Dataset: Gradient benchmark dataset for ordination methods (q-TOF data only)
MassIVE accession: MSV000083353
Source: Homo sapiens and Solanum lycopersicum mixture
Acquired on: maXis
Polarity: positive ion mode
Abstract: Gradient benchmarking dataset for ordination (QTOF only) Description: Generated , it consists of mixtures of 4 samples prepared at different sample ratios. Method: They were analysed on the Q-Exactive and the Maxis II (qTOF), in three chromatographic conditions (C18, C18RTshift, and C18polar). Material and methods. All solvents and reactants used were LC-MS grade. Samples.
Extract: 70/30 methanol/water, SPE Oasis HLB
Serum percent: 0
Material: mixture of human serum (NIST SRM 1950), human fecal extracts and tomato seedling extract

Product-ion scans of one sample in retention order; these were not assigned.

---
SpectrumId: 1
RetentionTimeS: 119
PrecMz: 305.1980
mz_values: [108.079,110.095,120.080,121.086,122.095,124.076,138.092,162.094,167.091,180.102,181.102,244.115,245.164,260.163]
intensity_values: [119,63,80,77,82,110,158,153,55,999,137,116,134,65]

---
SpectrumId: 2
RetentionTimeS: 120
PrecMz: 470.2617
mz_values: [133.065,133.086,152.070,164.055,174.069,202.100,215.066,305.155,391.196,435.224,437.236,438.235,468.203,468.237]
intensity_values: [480,416,502,463,746,420,999,497,428,964,845,566,652,428]

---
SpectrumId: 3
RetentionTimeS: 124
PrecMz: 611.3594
mz_values: [133.083,166.086,305.159,343.165,344.170,345.181,346.184,470.265,471.268,486.258,487.263,608.309,608.816,609.317]
intensity_values: [64,64,86,102,163,817,143,999,311,617,204,69,80,69]

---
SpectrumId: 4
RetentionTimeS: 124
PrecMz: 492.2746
mz_values: [120.080,157.133,175.015,179.075,202.085,206.075,221.135,229.126,256.051,266.146,315.177,403.177,472.349,489.262]
intensity_values: [999,674,580,580,661,630,705,562,556,724,643,693,711,724]

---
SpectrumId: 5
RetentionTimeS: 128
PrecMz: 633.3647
mz_values: [133.083,202.105,261.131,305.156,343.164,344.172,349.187,393.209,437.236,481.261,525.283,630.333,630.829,631.331]
intensity_values: [470,193,296,346,585,999,323,565,405,222,269,498,922,288]

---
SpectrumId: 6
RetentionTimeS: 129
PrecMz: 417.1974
mz_values: [107.048,108.052,130.064,144.080,146.060,188.070,189.074,234.092,248.108,294.113,295.116]
intensity_values: [525,46,220,45,128,999,116,168,44,378,66]

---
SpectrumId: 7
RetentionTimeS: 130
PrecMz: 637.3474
mz_values: [343.165,344.173,345.176,469.255,470.263,512.238,513.246]
intensity_values: [334,999,210,140,43,119,40]

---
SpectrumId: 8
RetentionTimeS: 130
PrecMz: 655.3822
mz_values: [111.045,120.081,133.085,177.113,261.132,287.147,305.156,349.184,393.213,481.264,525.292,652.341,652.845,653.341]
intensity_values: [186,201,366,268,279,196,271,388,451,418,236,831,999,442]

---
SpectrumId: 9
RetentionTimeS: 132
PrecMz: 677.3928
mz_values: [89.058,133.087,137.060,236.129,261.132,305.155,349.188,393.206,437.238,481.263,674.353,674.857,675.363,675.861]
intensity_values: [300,601,383,380,439,435,292,541,671,479,876,999,844,293]

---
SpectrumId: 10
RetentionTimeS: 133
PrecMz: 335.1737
mz_values: [213.102,215.118,226.075,228.090,229.094,229.134,240.099,241.099,242.102,243.112,255.111,257.129,258.134,285.123]
intensity_values: [101,153,110,242,120,417,144,208,97,346,90,999,121,370]

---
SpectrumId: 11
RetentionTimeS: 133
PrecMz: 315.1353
mz_values: [105.068,107.048,123.043,133.064,134.067,145.064,149.058,159.081,161.057,165.055,190.061,261.093,264.077,279.099]
intensity_values: [141,223,382,999,112,328,140,43,91,87,50,73,45,118]

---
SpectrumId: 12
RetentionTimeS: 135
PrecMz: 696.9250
mz_values: [89.060,133.085,177.113,236.127,243.123,261.131,305.156,349.185,393.210,437.235,481.259,525.294,526.286,569.319]
intensity_values: [779,872,507,230,298,556,937,860,999,488,788,730,298,410]

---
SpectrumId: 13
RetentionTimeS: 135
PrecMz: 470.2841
mz_values: [126.090,166.086,178.083,180.102,285.160,344.173,345.181,346.181]
intensity_values: [47,160,48,86,88,99,999,170]

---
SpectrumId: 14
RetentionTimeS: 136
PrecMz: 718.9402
mz_values: [110.073,133.082,155.074,177.111,287.146,305.156,331.169,349.186,393.208,437.237,481.262,482.273,525.288,569.317]
intensity_values: [446,892,401,776,335,502,312,694,725,999,772,321,591,335]

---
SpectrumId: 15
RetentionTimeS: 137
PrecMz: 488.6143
mz_values: [128.070,178.098,180.104,184.108,196.109,197.110,437.234,474.358]
intensity_values: [93,232,47,65,999,144,51,810]

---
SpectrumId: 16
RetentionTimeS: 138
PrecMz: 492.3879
mz_values: [128.070,474.357,475.361,476.361]
intensity_values: [187,999,317,58]

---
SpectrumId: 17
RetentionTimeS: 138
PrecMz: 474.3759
mz_values: [128.069,140.104,165.069,171.114,209.086,282.127,323.275,345.183,346.179,347.131,347.190,456.344,471.265,472.272]
intensity_values: [999,182,138,232,141,157,145,492,299,181,264,259,284,254]

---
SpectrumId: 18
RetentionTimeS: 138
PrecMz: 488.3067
mz_values: [178.098,179.098,184.110,196.108,197.112,474.358]
intensity_values: [272,48,77,999,142,181]

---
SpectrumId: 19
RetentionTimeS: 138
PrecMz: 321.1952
mz_values: [108.080,109.084,126.089,134.095,136.074,137.077,150.091,151.095,168.101,169.103,178.085,196.098,233.164,261.162]
intensity_values: [656,105,234,124,719,76,999,140,424,57,290,240,94,73]

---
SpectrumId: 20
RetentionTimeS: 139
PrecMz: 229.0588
mz_values: [103.052,128.061,129.069,131.049,139.054,155.058,157.064,158.068,168.057,173.060,184.051,185.059,186.062]
intensity_values: [44,349,170,96,153,87,999,124,59,95,129,294,61]

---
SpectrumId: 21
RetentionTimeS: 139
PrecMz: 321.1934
mz_values: [108.080,109.083,126.091,134.096,136.076,137.079,150.091,151.095,168.101,169.106,178.085,196.097,233.166,261.161]
intensity_values: [627,66,197,55,533,95,999,58,418,47,217,162,76,43]

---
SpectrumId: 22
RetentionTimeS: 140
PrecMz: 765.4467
mz_values: [89.059,110.069,133.084,229.047,272.128,349.190,393.204,437.237,481.268,525.294,569.312,613.348,762.428,763.410]
intensity_values: [585,256,999,396,274,405,425,655,313,645,499,308,265,376]

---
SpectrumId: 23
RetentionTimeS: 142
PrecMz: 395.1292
mz_values: [133.064,245.045,257.045,258.049,377.102,378.106]
intensity_values: [56,328,999,127,294,68]

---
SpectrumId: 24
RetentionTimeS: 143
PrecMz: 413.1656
mz_values: [107.049,248.104,261.103,262.107,294.114,367.143,368.147,369.151]
intensity_values: [144,76,186,40,43,999,241,71]

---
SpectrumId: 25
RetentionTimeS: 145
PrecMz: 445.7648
mz_values: [161.132,255.211,273.221,274.226,383.292,412.321,430.331,431.329]
intensity_values: [167,174,415,49,70,52,999,110]

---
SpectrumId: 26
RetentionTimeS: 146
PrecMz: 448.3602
mz_values: [161.132,255.211,273.222,274.224,383.297,430.332,431.335]
intensity_values: [103,102,227,42,40,999,289]

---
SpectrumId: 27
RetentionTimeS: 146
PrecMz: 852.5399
mz_values: [852.509]
intensity_values: [999]

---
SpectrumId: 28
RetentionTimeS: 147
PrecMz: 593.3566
mz_values: [166.086,180.105,285.163,301.158,343.167,344.172,345.180,346.184,466.234,468.251,469.254,470.264,471.269,591.319]
intensity_values: [136,56,60,51,488,660,999,176,143,750,380,508,180,153]

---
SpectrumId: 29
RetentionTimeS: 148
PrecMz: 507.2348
mz_values: [130.063,133.064,144.078,153.056,158.096,159.101,165.055,168.080,188.069,214.086,231.112,285.112,303.125,367.145]
intensity_values: [96,245,108,106,999,134,375,165,405,605,319,280,170,95]

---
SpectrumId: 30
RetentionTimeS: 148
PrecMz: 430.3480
mz_values: [122.069,128.068,158.079,158.116,161.135,164.075,229.058,255.218,273.224,278.095,312.124,347.271,412.315,428.318]
intensity_values: [917,753,502,666,497,574,476,630,999,512,476,625,830,779]

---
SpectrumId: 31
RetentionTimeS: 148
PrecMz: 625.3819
mz_values: [344.173,468.250,469.253,477.991,540.007,558.017,593.335,594.338,622.029,623.033]
intensity_values: [83,182,58,54,148,47,92,45,999,307]

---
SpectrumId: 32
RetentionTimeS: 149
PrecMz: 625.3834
mz_values: [344.174,468.249,469.253,477.990,540.007,558.018,593.333,622.029,623.033]
intensity_values: [72,158,47,64,146,50,92,999,315]

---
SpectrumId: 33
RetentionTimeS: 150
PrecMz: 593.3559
mz_values: [343.165,344.173,345.180,346.184,468.250,469.256,470.265,471.268]
intensity_values: [246,584,526,71,91,102,999,195]

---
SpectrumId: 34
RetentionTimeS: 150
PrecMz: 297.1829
mz_values: [126.091,152.070,166.086,178.086,180.101,211.123,212.129,213.138,225.139,226.144,271.142,272.155,285.160,286.165]
intensity_values: [286,181,502,229,278,442,331,328,389,182,240,205,999,172]

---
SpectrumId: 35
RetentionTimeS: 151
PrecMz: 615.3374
mz_values: [148.073,190.084,202.085,281.159,315.169,327.168,345.179,367.165,401.139,470.265,492.247,493.253,508.211,595.351]
intensity_values: [177,412,693,120,372,340,164,252,249,219,999,139,214,212]

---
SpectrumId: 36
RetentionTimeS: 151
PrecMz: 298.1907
mz_values: [126.090,152.071,166.086,178.086,180.101,211.123,212.130,213.138,225.138,226.143,271.142,272.153,285.160,286.165]
intensity_values: [322,288,619,340,290,334,317,461,273,180,231,254,999,184]

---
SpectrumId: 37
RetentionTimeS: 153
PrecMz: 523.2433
mz_values: [107.048,188.071,236.107,237.111,252.103,272.152,294.113,295.115,311.137,340.135,400.155,401.158]
intensity_values: [333,96,353,57,71,116,999,212,45,41,283,60]

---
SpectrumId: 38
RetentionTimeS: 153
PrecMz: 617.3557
mz_values: [148.072,190.084,202.083,281.164,315.168,327.170,367.163,474.360,477.985,492.201,492.247,493.245,540.007,558.010]
intensity_values: [307,508,999,209,533,366,461,200,234,138,894,387,577,179]

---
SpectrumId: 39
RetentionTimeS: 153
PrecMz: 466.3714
mz_values: [128.072,145.105,161.134,255.211,273.221,274.229,309.112,383.296,412.318,430.331,431.334,448.341]
intensity_values: [60,45,141,195,558,117,45,77,47,999,300,83]

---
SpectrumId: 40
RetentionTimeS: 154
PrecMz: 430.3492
mz_values: [100.074,110.061,128.070,140.106,147.116,156.102,159.115,161.133,162.134,255.210,273.221,274.224,412.321,413.323]
intensity_values: [94,43,999,117,85,121,70,219,40,218,228,52,97,45]

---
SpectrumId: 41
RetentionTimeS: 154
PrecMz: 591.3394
mz_values: [299.140,299.176,300.144,300.183,301.188,343.165,344.173,345.181,425.271,466.233,467.239,468.245,469.256,470.267]
intensity_values: [689,470,147,945,131,191,466,643,198,999,321,148,92,974]

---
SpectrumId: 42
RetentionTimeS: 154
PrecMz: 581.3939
mz_values: [126.088,139.038,152.111,168.101,180.096,330.193,331.203,332.207,438.256,456.285,457.290,458.288,579.266]
intensity_values: [52,50,56,50,54,42,383,63,46,999,269,72,44]

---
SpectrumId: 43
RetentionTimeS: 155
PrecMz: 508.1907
mz_values: [136.074,227.085,255.079,256.075,265.058,281.092,291.079,292.084,299.101,309.088,310.094,327.097,328.108,490.164]
intensity_values: [72,80,112,77,103,187,275,104,287,999,123,388,85,163]

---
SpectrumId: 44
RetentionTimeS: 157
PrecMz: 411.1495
mz_values: [288.023,320.053,365.129,366.129,367.133,383.140,384.129]
intensity_values: [76,60,999,224,42,209,63]

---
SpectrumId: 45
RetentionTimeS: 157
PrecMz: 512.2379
mz_values: [107.048,170.063,236.111,250.123,261.099,277.128,287.145,367.146,368.145,369.153,374.070,395.140,413.148,466.207]
intensity_values: [134,86,58,60,92,41,44,999,183,60,44,106,43,91]

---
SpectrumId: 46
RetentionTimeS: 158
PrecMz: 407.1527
mz_values: [258.032,260.030,286.027,287.030,288.024,318.053,320.050]
intensity_values: [207,58,999,153,262,181,42]

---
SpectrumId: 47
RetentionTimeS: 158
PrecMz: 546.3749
mz_values: [110.070,156.077,157.079,319.243,337.254,338.257,446.318,492.322,493.325,510.334,511.337,528.343,529.347]
intensity_values: [325,999,96,50,148,41,65,400,163,376,134,311,103]

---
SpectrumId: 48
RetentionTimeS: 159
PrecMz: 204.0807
mz_values: [139.054,140.060,152.060,161.018,166.064,167.072,168.065,170.060,178.069,180.086,189.014,194.059,196.078,201.012]
intensity_values: [484,259,346,299,493,999,222,211,211,228,472,510,169,363]

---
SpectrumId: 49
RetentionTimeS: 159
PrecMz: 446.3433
mz_values: [128.070,161.133,255.211,271.205,273.221,325.155,428.317,429.319,430.331,431.336]
intensity_values: [65,130,69,141,126,52,999,288,357,62]

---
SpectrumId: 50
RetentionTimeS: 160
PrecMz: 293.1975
mz_values: [105.073,107.073,108.080,109.087,110.066,122.097,124.074,150.091,157.100,168.101,169.103,233.162,240.161,274.215]
intensity_values: [76,77,999,256,73,115,92,360,75,855,102,81,78,115]

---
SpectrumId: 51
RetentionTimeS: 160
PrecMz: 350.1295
mz_values: [150.092,152.068,224.107,244.053,248.085,259.077,260.046,260.082,261.071,262.083,276.079,277.089,278.077,286.058]
intensity_values: [181,131,133,299,250,999,158,409,295,138,636,131,185,241]

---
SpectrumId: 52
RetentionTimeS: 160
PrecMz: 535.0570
mz_values: [142.066,180.100,188.073,201.963,293.960,300.997,301.995,302.988,303.988,311.959,319.993,320.997,347.964,348.977]
intensity_values: [74,100,367,104,100,122,104,999,145,117,112,79,119,489]

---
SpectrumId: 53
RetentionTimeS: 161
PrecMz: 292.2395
mz_values: [108.080,120.080,121.086,150.089,163.136,168.103,176.143,177.148,190.162,246.223,247.222,274.217,275.221,276.221]
intensity_values: [177,221,75,73,204,110,162,81,52,257,74,999,206,46]

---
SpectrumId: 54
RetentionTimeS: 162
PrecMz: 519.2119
mz_values: [107.048,120.079,261.104,262.112,367.147,368.146,374.187,400.154,401.151,413.142,473.186,474.191,475.211,517.217]
intensity_values: [260,63,188,62,259,115,202,140,49,96,999,262,63,69]

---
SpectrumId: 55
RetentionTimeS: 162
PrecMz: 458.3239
mz_values: [166.061,178.135,183.150,211.148,223.152,234.123,251.151,252.156,261.126,279.145,364.234,365.234,376.197,442.288]
intensity_values: [182,141,252,147,117,205,999,161,118,167,607,101,296,150]

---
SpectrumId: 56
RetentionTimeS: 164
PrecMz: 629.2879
mz_values: [107.048,120.078,236.107,294.113,295.117,311.139,312.136,342.151,343.158,400.154,401.158,417.180,506.197,507.201]
intensity_values: [306,78,181,743,118,133,72,320,94,999,309,170,381,115]

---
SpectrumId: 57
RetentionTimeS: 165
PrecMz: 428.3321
mz_values: [100.075,105.068,128.070,133.064,139.046,156.104,159.118,161.132,180.101,255.213,271.203,272.208,285.115,410.307]
intensity_values: [163,129,999,69,71,152,87,319,109,83,221,84,100,71]

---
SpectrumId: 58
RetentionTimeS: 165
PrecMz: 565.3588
mz_values: [255.147,299.175,300.182,315.169,316.176,412.260,413.263,422.245,423.251,424.261,441.262,547.328,563.355,565.355]
intensity_values: [165,144,197,999,245,139,91,976,440,185,239,250,129,94]

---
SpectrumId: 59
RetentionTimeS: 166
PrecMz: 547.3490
mz_values: [271.145,272.152,273.154,297.160,298.168,299.172,422.243,423.249]
intensity_values: [78,342,58,388,999,168,463,197]

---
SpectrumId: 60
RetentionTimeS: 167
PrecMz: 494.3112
mz_values: [147.091,149.092,159.118,186.087,256.217,273.224,274.226,368.334,396.325,397.328,398.339,414.338,415.342,416.352]
intensity_values: [65,51,57,54,58,76,159,107,240,92,120,999,360,58]

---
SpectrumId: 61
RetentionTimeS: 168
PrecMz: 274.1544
mz_values: [115.053,116.059,119.054,123.044,133.065,134.068,143.049,147.042,151.099,152.107,161.061,171.045,189.055,190.058]
intensity_values: [257,77,55,79,117,70,183,312,85,100,359,153,999,65]

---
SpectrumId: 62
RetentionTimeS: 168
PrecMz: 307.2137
mz_values: [122.096,123.099,136.113,164.106,180.101,182.117,183.119,247.181]
intensity_values: [742,101,69,159,53,999,126,189]

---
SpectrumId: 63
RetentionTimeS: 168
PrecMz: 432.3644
mz_values: [145.099,149.097,159.115,161.133,255.211,256.215,273.222,274.221,385.312,414.337,415.340,416.345]
intensity_values: [58,43,72,258,318,77,659,121,61,999,290,61]

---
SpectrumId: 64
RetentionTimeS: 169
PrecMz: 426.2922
mz_values: [122.096,180.103,241.171,272.151,300.183,301.191,302.194]
intensity_values: [106,54,48,57,134,999,198]

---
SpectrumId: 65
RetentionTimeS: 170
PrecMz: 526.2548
mz_values: [107.050,130.085,144.081,236.109,250.124,261.106,367.146,368.149,369.150,395.140,426.371,444.386,445.392,524.327]
intensity_values: [206,73,132,128,182,203,999,308,76,237,76,137,88,80]

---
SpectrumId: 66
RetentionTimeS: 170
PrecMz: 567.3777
mz_values: [180.103,245.169,257.166,285.165,299.178,300.183,301.187,422.246,424.259,425.263,426.263,549.344,550.340,565.369]
intensity_values: [154,91,159,106,312,573,181,78,999,339,90,483,108,135]

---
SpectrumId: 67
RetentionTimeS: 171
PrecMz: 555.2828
mz_values: [180.103,213.139,253.163,446.157,467.244,482.233,495.242,495.276,496.248,511.272,527.263,537.253,538.255,553.246]
intensity_values: [398,577,329,532,341,594,400,350,453,436,403,508,393,999]

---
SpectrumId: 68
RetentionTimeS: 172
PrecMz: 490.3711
mz_values: [135.080,147.080,147.117,149.096,161.132,255.211,256.213,273.221,274.225,383.295,395.295,412.321,413.324,443.315]
intensity_values: [239,117,53,109,299,325,61,999,196,90,82,357,89,199]

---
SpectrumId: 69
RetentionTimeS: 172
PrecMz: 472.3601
mz_values: [135.081,147.079,147.117,149.095,159.117,161.133,255.211,256.212,273.222,274.224,383.296,395.293,412.323,443.316]
intensity_values: [262,126,126,142,90,431,461,74,999,195,91,78,315,107]

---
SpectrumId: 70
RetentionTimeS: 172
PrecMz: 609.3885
mz_values: [126.090,166.083,180.102,303.168,359.194,360.200,361.201,466.214,482.150,483.143,484.203,484.282,485.281,486.284]
intensity_values: [48,58,269,84,757,225,101,54,108,88,61,999,298,94]

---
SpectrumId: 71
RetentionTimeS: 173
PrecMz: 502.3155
mz_values: [345.146,382.346,383.353,384.357]
intensity_values: [81,999,293,54]

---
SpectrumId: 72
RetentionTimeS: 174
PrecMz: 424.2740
mz_values: [212.130,225.138,227.161,241.170,285.159,286.167,299.176,300.185,301.188,302.183]
intensity_values: [43,161,44,131,325,89,284,999,358,52]

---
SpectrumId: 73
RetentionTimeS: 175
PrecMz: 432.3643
mz_values: [112.075,161.132,255.211,273.222,414.337,415.340,416.346]
intensity_values: [121,49,43,71,999,268,55]

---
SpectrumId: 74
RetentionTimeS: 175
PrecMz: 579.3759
mz_values: [299.177,300.184,304.118,394.210,422.242,423.251,424.257,425.262,436.178,437.179,454.185,547.325,548.332,561.262]
intensity_values: [152,160,145,92,999,982,495,106,840,217,206,233,112,99]

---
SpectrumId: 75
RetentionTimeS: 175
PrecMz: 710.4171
mz_values: [177.055,180.108,201.112,212.091,242.082,293.131,458.270,460.227,583.348,585.308,586.312,587.320,708.385,708.426]
intensity_values: [105,112,90,102,92,267,212,252,378,999,343,125,217,204]

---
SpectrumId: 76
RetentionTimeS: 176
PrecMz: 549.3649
mz_values: [166.085,299.176,300.182,301.191,302.195,424.260,425.263,426.275,427.278]
intensity_values: [43,488,186,881,182,999,283,787,210]

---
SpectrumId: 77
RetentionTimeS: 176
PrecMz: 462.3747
mz_values: [131.083,157.103,161.132,165.091,199.108,217.121,255.210,265.125,273.221,274.225,287.207,412.323,413.303,430.333]
intensity_values: [191,246,442,454,157,196,422,157,999,312,170,288,259,251]

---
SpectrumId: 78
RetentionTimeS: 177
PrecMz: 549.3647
mz_values: [299.175,300.183,301.189,302.193,424.260,425.266,426.274,427.278]
intensity_values: [497,999,335,48,278,234,187,47]

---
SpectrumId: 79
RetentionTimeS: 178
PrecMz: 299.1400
mz_values: [103.056,105.069,107.048,108.050,121.062,133.065,134.069,145.065,146.071,159.082,161.061,202.079,245.096,248.083]
intensity_values: [59,226,999,55,79,797,82,426,62,165,60,50,119,118]

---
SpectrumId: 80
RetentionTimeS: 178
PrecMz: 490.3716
mz_values: [161.132,178.125,255.211,271.203,273.221,274.227,383.295,412.322,428.321,429.314,430.331,431.334,472.343,473.342]
intensity_values: [361,94,272,199,684,221,292,304,251,99,999,251,207,91]

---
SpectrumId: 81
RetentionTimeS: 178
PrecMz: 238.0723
mz_values: [102.045,115.054,128.060,137.014,138.013,139.011,142.064,143.072,165.010,167.007,170.060,178.040,179.041,206.034]
intensity_values: [242,296,170,999,140,252,848,973,555,174,387,532,136,271]

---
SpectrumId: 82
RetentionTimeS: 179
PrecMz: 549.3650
mz_values: [299.176,300.183,301.186,424.260,425.267,426.271]
intensity_values: [602,999,246,143,234,73]

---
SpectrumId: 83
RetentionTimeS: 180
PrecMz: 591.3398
mz_values: [299.139,300.143,466.233,467.237,468.242]
intensity_values: [372,65,999,300,47]

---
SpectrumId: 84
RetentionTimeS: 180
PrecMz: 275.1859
mz_values: [136.076,164.070,197.109,198.116,211.124,212.130,225.138,226.149,227.151,239.155,240.160,241.168,242.174,271.148]
intensity_values: [358,294,307,251,347,267,771,680,541,263,413,999,283,211]

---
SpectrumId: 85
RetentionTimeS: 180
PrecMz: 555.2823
mz_values: [300.185,301.188,302.194,303.196,426.275,427.280,428.280,493.255,495.238,496.242,537.250,538.256,552.364,553.370]
intensity_values: [217,671,727,226,344,999,255,356,780,250,764,241,495,205]

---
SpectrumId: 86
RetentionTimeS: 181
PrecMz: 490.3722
mz_values: [121.064,161.096,161.133,165.091,255.211,273.222,274.225,383.295,384.298,412.321,413.323,430.332,431.335,472.343]
intensity_values: [64,67,256,62,248,661,123,318,94,341,110,999,279,156]

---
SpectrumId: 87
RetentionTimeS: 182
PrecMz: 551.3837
mz_values: [299.176,300.183,301.191,302.195,426.275,427.279,428.281]
intensity_values: [53,132,513,93,999,272,42]

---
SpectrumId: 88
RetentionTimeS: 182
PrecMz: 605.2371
mz_values: [166.087,180.103,315.050,316.056,465.230,480.131,481.132,482.136,573.328,589.296]
intensity_values: [171,98,295,71,42,999,272,88,73,52]

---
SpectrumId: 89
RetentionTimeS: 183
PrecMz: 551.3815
mz_values: [300.183,301.191,302.195,426.275,427.278,428.281]
intensity_values: [79,630,128,999,282,42]

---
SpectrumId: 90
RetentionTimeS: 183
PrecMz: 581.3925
mz_values: [180.103,257.166,299.175,300.182,301.182,350.221,394.215,408.224,422.245,423.248,424.259,425.259,547.326,549.346]
intensity_values: [123,121,226,403,127,94,114,110,999,779,683,184,114,348]

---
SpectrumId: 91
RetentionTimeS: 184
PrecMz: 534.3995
mz_values: [161.133,255.212,281.227,299.237,300.239,317.248,427.321,428.326,456.347,457.349,474.358,475.363,516.368,517.372]
intensity_values: [54,63,102,329,57,221,281,65,301,104,999,325,164,67]
